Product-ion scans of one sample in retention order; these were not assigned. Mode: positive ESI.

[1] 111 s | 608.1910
365.105 100
266.074 92
134.032 18
335.172 6

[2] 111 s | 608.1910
365.106 100
266.075 83
335.171 13
134.032 12
335.134 10
82.906 8
335.250 8
605.823 7
222.767 7
563.856 7
103.965 7
275.188 6
65.954 5

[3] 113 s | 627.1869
174.038 100
335.157 13
325.087 12
335.196 6
224.963 4
92.110 4
82.929 4
100.939 4
82.933 4
111.863 4
66.906 4
87.953 3

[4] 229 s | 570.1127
363.059 100
381.070 68
524.108 44
219.018 25
237.028 22
345.049 20
279.038 17
303.039 16
297.028 11
409.065 11
321.050 11
261.029 9
201.008 7
307.034 6
333.048 5
427.077 5
315.039 4
273.027 4
327.038 3

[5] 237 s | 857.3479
425.148 100
471.153 38
323.116 11
365.127 9
443.157 4
341.129 4
305.107 3

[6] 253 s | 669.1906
346.090 100
184.037 10
185.042 10
335.004 8
334.966 5
335.053 3

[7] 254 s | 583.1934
583.193 100
301.119 38
421.140 32
334.954 5
334.915 4
288.056 2
190.846 2
483.673 2
283.108 2
82.918 2
212.060 2
132.152 2
51.972 2

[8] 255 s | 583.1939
583.191 100
301.119 37
421.141 31
289.060 29
287.053 28
288.058 19
450.113 9
451.110 8

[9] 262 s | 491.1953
283.085 100
491.195 68
265.075 22
223.064 19
301.096 11
241.074 6
431.173 6
306.100 5

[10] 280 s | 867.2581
385.117 100
427.127 75
367.105 30
409.117 28
453.106 18
261.028 16
237.028 16
219.018 14
279.038 14
469.137 12
403.130 6
201.007 5
451.130 5
571.173 5
471.116 5
203.023 4
367.062 4
243.018 4
408.133 4
450.146 4
116.986 3

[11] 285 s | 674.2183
172.039 100
334.092 16
190.050 14

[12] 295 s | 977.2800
816.231 100
977.277 43
747.346 11
747.468 10
282.756 8
687.284 7
668.533 7
424.407 6
343.247 6
70.984 5

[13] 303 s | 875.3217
389.148 100
431.158 97
457.138 72
173.012 69
201.007 50
413.149 50
219.017 41
311.116 39
158.997 32
371.138 29
233.034 27
293.105 26
191.023 25
269.106 20
325.132 18
177.007 15
473.169 14
251.096 13
261.030 11
353.127 9
265.112 8
251.760 7

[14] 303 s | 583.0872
361.023 100
403.034 20
379.033 20
537.056 20
343.012 19
385.022 18
519.046 13
325.002 7
413.017 6
431.030 5
384.037 5
441.014 4

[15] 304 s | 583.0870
361.023 100
403.034 24
379.033 23
343.012 22
537.055 18
385.023 18
519.045 11
325.001 10
413.017 7
431.028 5
384.038 5
459.023 4
501.038 3
441.012 3

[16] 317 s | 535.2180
147.044 100
535.210 57
287.055 36
371.167 17
291.086 8
335.070 8
165.054 7
335.105 6
335.034 6
351.035 5
264.247 4
82.918 4
417.798 4
200.998 4
152.828 3

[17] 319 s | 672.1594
649.143 100
359.044 62
631.132 40
485.075 19
377.054 11
341.034 11
672.157 7
521.096 6
401.056 5
383.043 5
335.087 4
323.024 3
382.059 3
180.921 3
140.988 3

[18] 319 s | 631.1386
587.340 100
631.136 46
613.321 30
545.331 23
569.329 17
450.088 13
447.119 12
232.276 11
500.402 11

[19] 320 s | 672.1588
649.144 100
359.044 67
631.134 38
485.075 16
377.056 16
341.033 13
521.095 11
467.064 6
661.476 5
401.057 5
357.082 5
215.749 4
521.864 4
69.051 4
84.955 4

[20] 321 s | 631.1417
587.341 100
631.146 52
613.316 29
545.329 15
569.331 12
383.279 8
365.269 6
323.130 6
265.328 5
571.325 5
113.937 4
87.958 3

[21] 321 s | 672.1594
649.143 100
359.043 60
631.133 45
485.075 21
377.054 14
341.032 12
521.097 9
401.054 6
323.023 5
219.018 5
383.043 5
503.085 5
158.996 4
365.983 4
467.063 4

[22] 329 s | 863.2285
383.101 100
425.111 73
365.090 54
407.100 43
451.092 28
261.029 25
219.017 22
237.028 20
281.069 17
347.080 14
243.017 12
185.012 11
213.007 9
448.129 7
203.023 7
406.118 6
285.027 6
158.996 6
201.007 6
263.059 5
177.007 5
335.081 5

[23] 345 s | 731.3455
731.345 100
491.099 26
335.132 13
670.466 12
335.097 11
335.166 10
509.114 9
569.296 8
121.881 6
69.999 6
78.063 5

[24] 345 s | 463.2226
463.222 100
287.055 49
191.107 4
123.056 2

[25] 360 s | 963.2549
435.144 100
260.068 13
177.054 11
353.086 6

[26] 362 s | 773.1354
597.103 100
435.144 72
579.091 13
335.140 12
335.177 8
418.068 7
419.074 7
257.044 5
285.038 4
364.431 4
232.185 4
186.921 4
330.911 4
231.013 4
82.950 3
78.872 3

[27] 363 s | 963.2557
435.143 100
260.068 13
177.054 11
353.086 5

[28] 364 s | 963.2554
435.143 100
260.068 14
177.055 12
353.086 5

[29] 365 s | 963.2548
435.144 100
260.068 13
177.054 11
353.087 5

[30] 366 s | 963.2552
435.144 100
260.068 14
177.055 11
353.086 5

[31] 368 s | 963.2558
435.144 100
260.067 16
177.055 10
353.087 6
335.177 6
335.137 5

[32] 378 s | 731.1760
509.112 100
527.122 31
551.123 15
491.103 13
473.094 11
533.115 11
532.128 10
670.449 5
561.107 5
569.117 4
408.319 4
335.219 4
590.885 4
549.460 3
523.139 3
591.119 3
150.083 3

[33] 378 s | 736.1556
509.111 100
527.122 39
551.123 20
491.101 15
533.113 10
473.095 8
532.126 7
670.467 6
82.897 6
96.972 5
162.048 5
73.103 3
53.079 3

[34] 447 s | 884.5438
884.543 100
605.238 39
545.218 36
606.246 27
533.218 18
547.234 11
534.226 8
562.257 8
852.517 7
607.256 6
574.220 4
517.223 4
474.203 4
530.233 3
546.225 3
473.199 2
506.230 2
573.211 2

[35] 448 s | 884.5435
884.543 100
605.239 40
545.218 37
606.246 31
533.218 21
534.226 11
547.234 10
852.517 9
562.257 8
574.221 5
607.253 5
517.226 4
474.203 3
530.228 3
473.195 3
546.223 3
506.231 3
573.212 1

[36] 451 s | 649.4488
177.088 100
223.130 92
253.140 63
207.099 56
193.119 37
299.182 7
269.171 6
131.107 6
369.222 5
283.151 5
59.050 4

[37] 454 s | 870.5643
870.564 100
592.267 27
519.239 14
531.239 13
591.260 11
520.246 10
548.277 7
533.253 5
492.252 4
459.217 4
838.542 3
593.273 3
460.226 3
560.240 2
516.250 1
505.219 1
532.244 1
594.279 1
503.244 1

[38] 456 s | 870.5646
870.564 100
592.267 26
531.239 13
519.239 13
591.260 11
520.247 9
548.278 7
533.255 6
459.217 4
838.538 3
593.275 3
492.252 3
460.226 2
560.243 2
516.254 2
532.244 1
503.245 1
505.223 1

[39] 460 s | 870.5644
870.564 100
592.267 24
531.238 13
519.238 12
591.260 10
520.246 9
548.278 6
533.254 6
593.275 4
459.217 3
838.537 3
492.253 3
460.226 2
560.241 2
516.252 1
505.222 1
594.279 1
532.243 1

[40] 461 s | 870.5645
870.563 100
592.267 25
519.238 12
531.238 12
591.260 11
520.246 9
548.278 7
533.254 6
593.275 5
459.218 4
838.539 3
492.252 3
460.225 3
560.241 2
594.278 1
532.246 1
516.250 1
505.223 1
534.258 1

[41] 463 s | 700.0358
590.926 100
618.956 21
119.086 21
604.941 18
636.966 11
120.089 7
560.915 6
572.914 5

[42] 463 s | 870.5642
870.563 100
592.267 26
531.238 13
519.238 12
591.259 11
520.246 9
533.254 6
548.278 6
593.275 5
459.217 4
838.537 3
492.251 3
460.224 2
560.241 2
516.251 2
594.276 2
532.244 1
505.221 1
503.244 1

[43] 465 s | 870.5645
870.563 100
592.267 26
531.239 13
519.238 13
591.260 11
520.246 9
548.277 6
533.254 6
593.274 5
838.538 4
459.217 4
492.252 3
460.224 2
560.241 2
594.278 1
516.251 1
505.223 1
532.244 1
503.244 1

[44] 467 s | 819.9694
756.900 100
710.859 69
738.891 47
692.847 27
728.871 17
313.273 14
774.909 10
261.221 10
314.277 9
335.259 8
770.917 7
262.225 6
184.073 6
336.260 6
726.888 6
724.882 6
742.883 5
593.501 4
788.930 3
746.204 3
680.847 3
149.132 3

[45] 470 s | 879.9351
798.857 100
788.837 42
816.868 32
770.825 21
830.882 15
752.809 9
784.841 7
738.807 5
670.426 5
525.440 5
82.919 4
62.006 3
85.997 3
149.104 3
248.995 3

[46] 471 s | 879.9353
798.856 100
788.838 31
770.822 19
830.882 18
816.867 16
784.840 6
752.814 5
97.072 5
632.506 4
577.259 4
443.302 4
96.896 3
95.898 3

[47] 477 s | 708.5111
551.328 100
495.266 99
607.391 89
663.453 64
439.203 13

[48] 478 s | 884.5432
884.543 100
605.239 36
545.218 33
606.246 29
533.218 17
547.233 10
534.225 9
852.518 7
562.257 6
607.253 5
574.220 4
474.203 3
517.224 3
546.223 3
530.231 3
473.195 3
506.231 2
573.213 2

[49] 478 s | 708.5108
551.328 100
495.266 96
607.390 90
663.453 56
439.203 12

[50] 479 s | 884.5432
884.543 100
605.239 37
545.218 33
606.246 28
533.218 17
547.233 10
534.225 8
852.517 7
562.257 7
607.255 5
574.221 4
517.222 3
546.224 3
473.196 3
474.204 3
530.230 3
506.232 3
573.214 2

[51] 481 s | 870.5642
870.563 100
592.267 25
519.238 13
531.238 13
591.260 11
520.246 10
548.277 7
533.254 6
838.539 4
459.217 3
593.274 3
492.252 3
460.225 2
560.241 2
516.251 2
532.244 1
505.221 1
594.278 1
503.247 1

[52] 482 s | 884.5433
884.543 100
605.239 36
545.218 34
606.245 28
533.217 18
547.234 11
534.225 9
562.256 8
852.517 7
607.253 5
574.219 4
546.223 4
474.204 3
530.229 3
517.223 3
473.196 3
506.230 2
573.210 2
590.250 1
500.219 1

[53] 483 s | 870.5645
870.563 100
592.267 25
519.238 13
531.238 13
591.259 12
520.246 10
548.278 7
533.254 5
838.539 4
459.217 3
593.274 3
492.251 3
460.225 3
560.242 2
516.251 1
532.244 1
505.220 1
594.279 1
503.243 1

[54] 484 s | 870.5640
870.563 100
592.267 27
531.238 14
519.238 13
591.259 12
520.246 10
548.277 6
533.254 6
459.217 4
593.275 3
838.537 3
492.252 3
460.224 3
560.241 2
516.252 1
532.245 1
503.242 1
505.222 1
594.282 1

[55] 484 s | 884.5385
884.543 100
605.239 37
545.218 33
606.246 29
533.217 17
547.233 11
534.225 9
852.516 8
562.257 7
607.254 6
574.220 4
546.223 3
517.225 3
474.203 3
530.231 3
506.230 3
473.196 3
573.212 2
133.086 2
277.216 2
608.258 1

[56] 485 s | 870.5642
870.563 100
592.267 24
519.238 12
531.238 12
591.259 11
520.246 9
548.278 6
533.254 5
838.539 4
593.275 3
459.217 3
492.252 3
460.225 2
560.240 2
532.245 1
516.253 1
594.279 1
505.219 1
503.243 1

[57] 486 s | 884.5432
884.543 100
605.239 38
545.218 34
606.245 30
533.217 18
547.233 12
852.516 8
534.224 8
562.257 7
607.254 6
574.219 5
546.222 3
506.231 3
530.230 3
474.203 3
517.223 3
473.196 2
573.212 2

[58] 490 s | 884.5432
884.543 100
605.239 38
545.218 33
606.246 30
533.217 18
547.233 11
534.225 8
852.517 8
562.257 7
607.254 7
574.220 4
474.204 4
546.221 4
517.222 3
506.232 3
473.195 3
530.230 2
573.212 2
590.252 1

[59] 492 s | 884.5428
884.543 100
605.239 36
545.218 34
606.246 29
533.218 18
547.233 13
534.224 9
607.254 7
562.257 7
852.518 7
574.221 4
546.221 3
474.204 3
517.223 3
473.196 3
530.230 3
506.230 2
608.259 2
573.214 2
500.222 1

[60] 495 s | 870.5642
870.563 100
592.267 26
519.238 14
531.239 13
591.260 11
520.246 9
548.277 7
533.254 6
593.275 5
459.217 3
838.539 3
460.225 3
492.251 3
560.241 2
516.251 2
594.278 1
505.221 1
532.247 1

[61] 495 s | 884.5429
884.542 100
605.239 39
545.218 35
606.246 31
533.217 17
547.234 13
534.224 9
607.254 9
852.517 7
562.257 7
574.220 4
474.204 4
546.223 4
530.230 3
517.224 3
506.232 3
473.196 2
608.260 1
579.259 1
573.210 1

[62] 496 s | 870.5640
870.563 100
592.267 23
531.238 13
519.238 12
591.260 11
520.246 8
548.278 6
533.253 6
593.274 4
838.537 3
459.217 3
492.252 2
460.224 2
560.240 2
516.251 1
532.246 1
594.279 1
505.223 1
503.245 1

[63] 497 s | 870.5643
870.563 100
592.267 26
531.238 13
519.238 13
591.259 11
520.246 9
548.278 7
533.254 6
593.274 4
838.537 4
459.216 4
492.251 3
460.224 2
560.241 2
516.252 1
594.278 1
532.243 1
505.218 1
503.241 1

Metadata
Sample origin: Satureja montana
Acquired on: Orbitrap Fusion
Study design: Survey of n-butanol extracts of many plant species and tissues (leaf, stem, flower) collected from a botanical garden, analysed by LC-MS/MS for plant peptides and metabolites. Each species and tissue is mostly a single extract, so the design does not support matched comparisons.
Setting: botanical garden, adult live plants
Material: flower
Dataset: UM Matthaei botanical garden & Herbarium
